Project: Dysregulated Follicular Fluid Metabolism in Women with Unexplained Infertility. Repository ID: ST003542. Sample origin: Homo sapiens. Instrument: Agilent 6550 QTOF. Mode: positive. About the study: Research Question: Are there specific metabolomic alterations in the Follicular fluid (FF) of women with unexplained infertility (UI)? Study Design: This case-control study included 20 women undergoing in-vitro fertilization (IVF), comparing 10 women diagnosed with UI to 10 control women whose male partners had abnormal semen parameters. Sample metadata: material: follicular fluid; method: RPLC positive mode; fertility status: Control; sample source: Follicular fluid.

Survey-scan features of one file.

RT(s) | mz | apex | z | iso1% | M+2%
1103 | 211.0834 | 5.1e2 | - | - | -
1103 | 194.0110 | 4.2e2 | - | - | -
1103 | 281.0892 | 4.2e2 | - | - | -
1103 | 163.1083 | 4.0e2 | - | - | -
1105 | 100.0504 | 7.7e2 | - | - | -
1105 | 198.0926 | 6.9e2 | - | - | -
1105 | 237.0641 | 5.9e2 | - | - | -
1105 | 131.0497 | 4.7e2 | - | - | -
1105 | 317.9645 | 4.6e2 | - | - | -
1105 | 255.1027 | 4.6e2 | - | - | -
1105 | 274.2699 | 4.4e2 | - | - | -
1105 | 360.8648 | 4.4e2 | - | - | -
1105 | 170.0465 | 4.2e2 | - | - | -
1105 | 339.3400 | 4.2e2 | - | - | -
1105 | 190.1225 | 3.8e2 | - | - | -
1105 | 326.9134 | 3.0e2 | - | - | -
1109 | 194.8561 | 5.8e2 | - | - | -
1109 | 211.0569 | 5.3e2 | - | - | -
1109 | 213.0736 | 4.1e2 | - | - | -
1111 | 192.0225 | 1.3e3 | - | - | -
1111 | 253.0109 | 7.0e2 | - | - | -
1111 | 164.0378 | 6.5e2 | - | - | -
1111 | 136.9635 | 6.0e2 | - | - | -
1111 | 286.9299 | 5.6e2 | - | - | -
1111 | 268.0996 | 5.5e2 | - | - | -
1111 | 215.0142 | 5.3e2 | - | - | -
1111 | 284.9315 | 4.4e2 | - | - | -
1111 | 383.3254 | 4.1e2 | - | - | -
1111 | 183.0059 | 3.9e2 | - | - | -
1111 | 172.9525 | 3.2e2 | - | - | -
1111 | 320.9687 | 3.1e2 | - | - | -
1114 | 302.9076 | 9.2e2 | - | - | -
1114 | 250.9808 | 7.4e2 | - | - | -
1114 | 196.8544 | 4.5e2 | - | - | -
1114 | 362.6964 | 3.9e2 | - | - | -
1114 | 428.8355 | 3.9e2 | - | - | -
1114 | 133.0607 | 3.7e2 | - | - | -
1114 | 263.2334 | 3.6e2 | - | - | -
1114 | 134.0579 | 3.4e2 | - | - | -
1115 | 101.0176 | 8.2e2 | - | - | -
